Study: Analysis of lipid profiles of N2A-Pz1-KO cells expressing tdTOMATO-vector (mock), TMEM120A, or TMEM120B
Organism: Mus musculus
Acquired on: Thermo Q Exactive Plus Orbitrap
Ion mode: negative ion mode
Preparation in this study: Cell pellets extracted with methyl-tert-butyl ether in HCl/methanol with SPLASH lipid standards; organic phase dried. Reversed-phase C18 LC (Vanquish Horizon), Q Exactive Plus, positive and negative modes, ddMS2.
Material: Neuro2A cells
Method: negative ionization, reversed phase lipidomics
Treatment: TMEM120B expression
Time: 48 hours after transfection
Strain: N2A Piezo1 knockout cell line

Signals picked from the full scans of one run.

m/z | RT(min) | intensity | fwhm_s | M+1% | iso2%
795.5209 | 12.30 | 1.8e5 | 13 | - | -
460.2912 | 12.30 | 1.8e5 | 6 | - | -
305.2486 | 12.30 | 1.6e5 | 10 | - | -
524.4681 | 12.30 | 1.4e5 | 6 | - | -
343.2196 | 12.30 | 1.4e5 | 14 | - | -
260.0453 | 12.30 | 1.1e5 | 7 | - | -
561.4865 | 12.30 | 1.1e5 | 13 | - | -
883.5234 | 12.30 | 1.0e5 | 6 | - | -
916.6054 | 12.31 | 1.7e5 | 7 | - | -
488.8947 | 12.31 | 1.5e5 | 7 | - | -
895.7745 | 12.32 | 2.7e5 | 11 | - | -
512.2441 | 12.32 | 1.4e5 | 10 | - | -
427.0538 | 12.32 | 1.1e5 | 13 | - | -
382.2447 | 12.32 | 1.1e5 | 5 | - | -
347.2881 | 12.32 | 2.1e5 | 5 | - | -
437.2747 | 12.32 | 1.7e5 | 15 | - | -
722.5070 | 12.32 | 1.4e5 | 11 | - | -
280.2364 | 12.32 | 1.1e5 | 4 | - | -
449.2757 | 12.32 | 9.2e4 | 9 | - | -
769.5043 | 12.32 | 8.5e4 | 7 | - | -
754.4664 | 12.33 | 1.4e5 | 11 | - | -
445.0633 | 12.33 | 1.1e5 | 13 | - | -
801.4919 | 12.33 | 9.6e4 | 10 | - | -
429.3006 | 12.33 | 8.4e4 | 3 | - | -
387.2961 | 12.34 | 3.2e5 | 16 | - | -
284.1133 | 12.34 | 1.5e5 | 12 | - | -
431.0475 | 12.34 | 1.4e5 | 5 | - | -
833.2926 | 12.34 | 1.3e5 | 20 | - | -
624.4610 | 12.34 | 9.1e4 | 5 | - | -
902.5268 | 12.34 | 6.6e4 | 7 | - | -
471.3688 | 12.35 | 1.8e5 | 9 | - | -
429.3199 | 12.35 | 1.3e5 | 9 | - | -
482.2543 | 12.35 | 1.2e5 | 13 | - | -
340.2030 | 12.35 | 1.2e5 | 4 | - | -
303.2330 | 12.35 | 9.0e4 | 9 | - | -
720.4911 | 12.36 | 3.4e5 | 11 | - | -
359.2954 | 12.36 | 2.1e5 | 11 | - | -
697.5376 | 12.36 | 1.5e5 | 7 | - | -
698.5406 | 12.36 | 1.1e5 | 4 | - | -
393.2891 | 12.36 | 6.0e4 | 8 | - | -
283.4186 | 12.37 | 1.7e5 | 7 | 26 | -
932.2831 | 12.37 | 1.5e5 | 35 | - | -
391.2941 | 12.37 | 1.4e5 | 5 | - | -
387.2730 | 12.37 | 1.1e5 | 13 | - | -
211.0975 | 12.37 | 1.0e5 | 5 | - | -
917.5305 | 12.37 | 9.5e4 | 4 | - | -
498.9695 | 12.37 | 9.4e4 | 6 | - | -
483.2619 | 12.37 | 8.8e4 | 4 | - | -
252.9978 | 12.37 | 5.1e4 | 6 | - | -
933.5367 | 12.38 | 2.7e5 | 20 | - | -
759.5206 | 12.38 | 1.7e5 | 16 | - | -
406.2710 | 12.38 | 9.1e4 | 7 | - | -
779.5415 | 12.38 | 8.3e4 | 3 | - | -
474.2891 | 12.38 | 7.7e4 | 7 | - | -
211.1339 | 12.38 | 6.5e4 | 6 | - | -
733.4862 | 12.39 | 2.6e5 | 13 | - | -
345.2564 | 12.39 | 2.1e5 | 10 | 29 | -
394.2571 | 12.39 | 8.6e4 | 9 | - | -
745.6050 | 12.39 | 7.4e4 | 5 | - | -
743.5989 | 12.39 | 3.0e5 | 9 | - | -
721.5043 | 12.39 | 2.4e5 | 16 | - | -
201.0255 | 12.39 | 1.5e5 | 30 | - | -
505.2285 | 12.39 | 9.8e4 | 6 | - | -
257.2397 | 12.39 | 9.4e4 | 11 | - | -
431.3166 | 12.39 | 8.1e4 | 8 | - | -
841.5258 | 12.39 | 7.9e4 | 9 | - | -
933.2868 | 12.39 | 6.9e4 | 8 | - | -
369.3007 | 12.40 | 1.7e5 | 9 | - | -
415.3111 | 12.40 | 1.2e5 | 10 | - | -
351.2207 | 12.40 | 1.1e5 | 12 | - | -
533.9999 | 12.40 | 9.9e4 | 49 | - | -
234.0260 | 12.40 | 9.5e4 | 18 | - | -
597.5629 | 12.40 | 8.9e4 | 5 | - | -
555.2890 | 12.40 | 8.6e4 | 11 | - | -
453.2983 | 12.40 | 7.6e4 | 9 | - | -
432.3394 | 12.40 | 7.6e4 | 5 | - | -
253.1445 | 12.40 | 6.4e4 | 16 | - | -
515.2573 | 12.40 | 5.5e4 | 4 | - | -
620.5705 | 12.40 | 5.4e4 | 6 | - | -
305.0488 | 12.40 | 5.2e4 | 6 | - | -
370.3007 | 12.41 | 2.3e5 | 10 | 27 | 95
465.0087 | 12.41 | 1.4e5 | 24 | - | -
940.5810 | 12.41 | 1.1e5 | 17 | - | -
734.4886 | 12.41 | 7.7e4 | 4 | - | -
265.0482 | 12.41 | 7.5e4 | 25 | - | -
280.9787 | 12.41 | 4.9e4 | 18 | - | -
809.5072 | 12.41 | 4.7e4 | 3 | - | -
721.4176 | 12.42 | 1.2e5 | 7 | 53 | -
479.0243 | 12.42 | 1.1e5 | 21 | - | -
419.2832 | 12.42 | 9.8e4 | 11 | - | -
343.2658 | 12.42 | 9.6e4 | 8 | - | -
435.3145 | 12.42 | 5.4e4 | 4 | - | -
421.3296 | 12.42 | 4.5e4 | 6 | - | -
288.2925 | 12.42 | 4.5e4 | 11 | - | -
509.4934 | 12.42 | 4.5e4 | 5 | - | -
580.2891 | 12.42 | 4.4e4 | 16 | - | -
561.4864 | 12.42 | 4.2e4 | 4 | - | -
473.2860 | 12.43 | 2.7e5 | 10 | - | -
939.5232 | 12.43 | 2.5e5 | 9 | 43 | -
915.5239 | 12.43 | 2.2e5 | 13 | 55 | -
619.5671 | 12.43 | 1.2e5 | 5 | - | -
581.3635 | 12.43 | 9.6e4 | 12 | - | -
338.2391 | 12.43 | 8.9e4 | 20 | - | -
270.2521 | 12.43 | 7.1e4 | 6 | - | -
535.3012 | 12.43 | 5.0e4 | 4 | - | -
828.5107 | 12.43 | 4.7e4 | 8 | - | -
296.0081 | 12.43 | 4.1e4 | 9 | - | -
910.5676 | 12.44 | 1.1e5 | 7 | - | -
372.3165 | 12.44 | 7.3e4 | 10 | - | -
941.5843 | 12.44 | 6.3e4 | 8 | - | -
239.0338 | 12.44 | 5.4e4 | 22 | - | -
386.2766 | 12.44 | 5.3e4 | 23 | - | -
997.5272 | 12.44 | 4.9e4 | 4 | - | -
241.1809 | 12.44 | 4.5e4 | 4 | - | -
240.9786 | 12.44 | 4.2e4 | 6 | - | -
1022.5833 | 12.44 | 4.1e4 | 5 | - | -
373.3129 | 12.45 | 1.9e5 | 10 | - | -
769.6164 | 12.45 | 9.5e4 | 6 | - | -
316.2539 | 12.45 | 6.6e4 | 26 | - | -
497.3003 | 12.45 | 5.9e4 | 6 | - | -
238.0374 | 12.45 | 5.5e4 | 17 | - | -
387.0260 | 12.45 | 2.0e5 | 22 | - | -
495.3032 | 12.45 | 1.8e5 | 9 | - | -
340.3300 | 12.45 | 1.3e5 | 18 | - | -
367.0384 | 12.45 | 9.4e4 | 21 | - | -
257.2397 | 12.45 | 8.6e4 | 3 | - | -
496.9724 | 12.45 | 8.4e4 | 12 | - | -
770.6196 | 12.45 | 7.9e4 | 6 | - | -
738.4206 | 12.45 | 7.8e4 | 9 | - | -
665.4226 | 12.45 | 7.0e4 | 18 | - | -
457.0820 | 12.45 | 5.9e4 | 18 | - | -
482.7560 | 12.45 | 5.5e4 | 8 | - | -
781.4853 | 12.45 | 5.3e4 | 9 | - | -
377.2672 | 12.45 | 4.2e4 | 6 | - | -
806.4995 | 12.46 | 2.7e5 | 14 | - | -
720.9162 | 12.46 | 1.6e5 | 7 | - | -
522.3221 | 12.46 | 1.5e5 | 12 | 39 | -
537.4883 | 12.46 | 1.2e5 | 12 | - | -
403.3235 | 12.46 | 7.5e4 | 23 | - | -
510.9882 | 12.46 | 5.0e4 | 18 | - | -
804.4816 | 12.46 | 4.9e4 | 9 | - | -
854.5277 | 12.46 | 4.7e4 | 6 | - | -
223.0065 | 12.46 | 4.3e4 | 3 | - | -
204.9424 | 12.46 | 4.1e4 | 23 | - | -
204.0359 | 12.47 | 1.2e5 | 32 | - | -
989.5409 | 12.47 | 7.2e4 | 5 | 55 | -
315.2539 | 12.47 | 6.6e4 | 8 | - | -
291.0073 | 12.47 | 6.4e4 | 18 | - | -
224.0234 | 12.47 | 6.2e4 | 37 | - | -
842.5291 | 12.47 | 4.9e4 | 7 | - | -
783.5032 | 12.48 | 1.1e5 | 13 | - | -
780.4819 | 12.48 | 1.1e5 | 9 | - | -
769.5048 | 12.48 | 1.1e5 | 10 | - | -
419.2389 | 12.48 | 1.0e5 | 13 | - | -
760.3478 | 12.48 | 5.6e4 | 12 | - | -
582.3669 | 12.48 | 4.9e4 | 13 | - | -
288.9976 | 12.48 | 4.2e4 | 5 | - | -
620.4379 | 12.49 | 1.3e5 | 11 | - | -
1181.7447 | 12.49 | 8.8e4 | 6 | - | -
383.3166 | 12.49 | 8.7e4 | 12 | - | -
827.5576 | 12.49 | 6.7e4 | 11 | - | -
760.5522 | 12.49 | 6.0e4 | 5 | - | -
1179.7383 | 12.50 | 3.1e5 | 9 | - | -
381.3372 | 12.50 | 1.3e5 | 12 | - | -
679.4933 | 12.50 | 8.1e4 | 10 | - | -
280.2363 | 12.50 | 7.2e4 | 15 | - | -
469.0289 | 12.50 | 7.2e4 | 11 | - | -
306.0265 | 12.50 | 6.4e4 | 8 | - | -
1048.5459 | 12.51 | 1.1e5 | 6 | - | -
830.5266 | 12.51 | 9.5e4 | 13 | 32 | -
508.4813 | 12.51 | 5.0e4 | 10 | - | -
887.5488 | 12.51 | 4.9e4 | 9 | - | -
761.5196 | 12.51 | 4.2e4 | 9 | - | -
759.5034 | 12.51 | 2.3e5 | 16 | - | -
360.2608 | 12.51 | 9.6e4 | 19 | - | -
835.2634 | 12.51 | 9.2e4 | 15 | - | -
793.5255 | 12.51 | 6.8e4 | 12 | - | -
1180.7421 | 12.52 | 1.9e5 | 9 | - | -
257.2395 | 12.52 | 8.8e4 | 5 | - | -
701.4384 | 12.52 | 4.8e4 | 13 | - | -
401.3442 | 12.52 | 4.5e4 | 10 | - | -
619.4345 | 12.53 | 2.9e5 | 15 | - | -
821.5360 | 12.53 | 2.5e5 | 20 | - | -
285.0355 | 12.53 | 1.9e5 | 27 | - | -
770.5082 | 12.53 | 5.1e4 | 9 | - | -
753.5441 | 12.54 | 3.2e5 | 13 | 41 | 13
497.3400 | 12.54 | 1.7e5 | 10 | 44 | 31
1047.5425 | 12.54 | 1.4e5 | 9 | - | -
904.5554 | 12.54 | 9.1e4 | 9 | 57 | -
848.5701 | 12.54 | 8.2e4 | 10 | 56 | -
854.4990 | 12.54 | 5.2e4 | 14 | - | -
749.5274 | 12.55 | 2.6e5 | 13 | - | -
829.5231 | 12.55 | 2.0e5 | 16 | - | -
815.5552 | 12.55 | 1.2e5 | 9 | 46 | -
507.4779 | 12.55 | 1.1e5 | 11 | - | -
233.0816 | 12.55 | 6.5e4 | 42 | - | -
911.5273 | 12.55 | 4.5e4 | 12 | - | -
739.5407 | 12.56 | 2.3e5 | 10 | - | -
397.3131 | 12.56 | 7.2e4 | 11 | - | -
713.4735 | 12.56 | 5.3e4 | 8 | - | -
